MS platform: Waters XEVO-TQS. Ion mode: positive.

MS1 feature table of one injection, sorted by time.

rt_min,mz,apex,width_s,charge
1.95,269.445,5.1e6,53,-
1.95,272.006,4.3e6,10,-
1.95,267.396,4.3e6,27,-
1.95,331.812,4.0e6,14,-
1.99,178.514,2.8e7,47,-
1.99,233.393,8.8e6,49,-
1.99,140.090,8.6e6,14,-
1.99,139.898,7.8e6,14,-
1.99,139.834,7.2e6,8,-
1.99,139.770,6.9e6,12,-
1.99,140.026,6.8e6,16,-
1.99,212.325,5.8e6,12,-
1.99,212.069,5.8e6,24,-
1.99,212.005,5.1e6,20,-
1.99,140.218,4.9e6,12,-
1.99,244.984,4.8e6,27,-
1.99,212.261,4.7e6,20,-
1.99,331.941,4.1e6,18,-
1.99,278.602,4.1e6,37,-
1.99,211.685,4.1e6,8,-
1.99,140.346,3.7e6,31,-
2.02,180.563,2.1e7,235,-
2.02,212.133,7.4e6,16,-
2.02,139.706,7.3e6,16,-
2.02,212.197,6.6e6,18,-
2.02,252.668,6.0e6,49,-
2.02,211.813,5.8e6,20,-
2.02,211.941,5.4e6,22,-
2.02,212.390,5.3e6,27,-
2.02,211.877,4.9e6,18,-
2.02,237.556,4.4e6,59,-
2.02,252.476,4.1e6,22,-
2.02,189.016,2.8e6,10,-
2.06,180.627,2.4e7,230,-
2.06,278.986,7.1e6,88,-
2.06,252.796,6.1e6,63,-
2.06,250.555,5.3e6,49,-
2.06,271.878,4.8e6,10,-
2.06,244.664,3.8e6,20,-
2.09,233.970,2.0e7,102,-
2.09,235.955,1.8e7,122,-
2.09,235.699,1.8e7,94,-
2.09,235.635,1.6e7,98,-
2.09,233.521,1.5e7,69,-
2.09,250.875,7.8e6,51,-
2.09,250.939,7.5e6,61,-
2.09,251.195,7.5e6,39,-
2.09,328.163,7.0e6,14,-
2.09,251.131,6.7e6,59,-
2.09,252.860,6.7e6,61,-
2.09,253.116,6.3e6,67,-
2.09,237.748,5.9e6,77,-
2.09,238.196,5.4e6,84,-
2.09,250.619,5.2e6,63,-
2.09,244.600,4.1e6,20,-
2.12,233.906,2.3e7,80,-
2.12,233.649,1.7e7,98,-
2.12,253.244,6.8e6,29,-
2.12,250.683,6.7e6,59,-
2.12,250.747,6.3e6,41,-
2.12,253.180,6.0e6,69,-
2.12,252.604,5.1e6,61,-
2.12,235.314,4.3e6,77,-
2.16,145.213,1.1e8,59,-
2.16,147.070,7.4e7,41,-
2.16,146.750,7.1e7,57,-
2.16,179.026,6.2e7,43,-
2.16,146.622,5.8e7,59,-
2.16,178.962,5.7e7,45,-
2.16,179.154,5.7e7,45,-
2.16,179.090,5.6e7,53,-
2.16,178.834,5.6e7,45,-
2.16,179.218,5.1e7,53,-
2.16,178.898,5.1e7,88,-
2.16,178.706,5.0e7,53,-
2.16,179.282,4.8e7,43,-
2.16,178.770,4.6e7,45,-
2.16,179.346,4.4e7,41,-
2.16,178.578,3.4e7,90,-
2.16,179.474,3.3e7,14,-
2.16,180.755,2.8e7,224,-
2.16,234.034,2.1e7,80,-
2.16,236.019,1.9e7,77,-
2.16,233.714,1.9e7,94,-
2.16,59.523,1.6e7,14,-
2.16,147.519,1.5e7,14,-
2.16,236.211,1.4e7,102,-
2.16,59.459,1.4e7,14,-
2.16,180.499,1.4e7,228,-
2.16,179.602,1.2e7,16,-
2.16,146.174,1.2e7,18,-
2.16,145.661,1.0e7,16,-
2.16,145.725,1.0e7,20,-
2.16,172.942,9.7e6,61,-
2.16,178.386,7.6e6,14,-
2.16,251.067,7.5e6,63,-
2.16,251.003,6.9e6,59,-
2.16,180.371,6.7e6,16,-
2.16,180.051,6.2e6,61,-
2.16,147.583,6.0e6,20,-
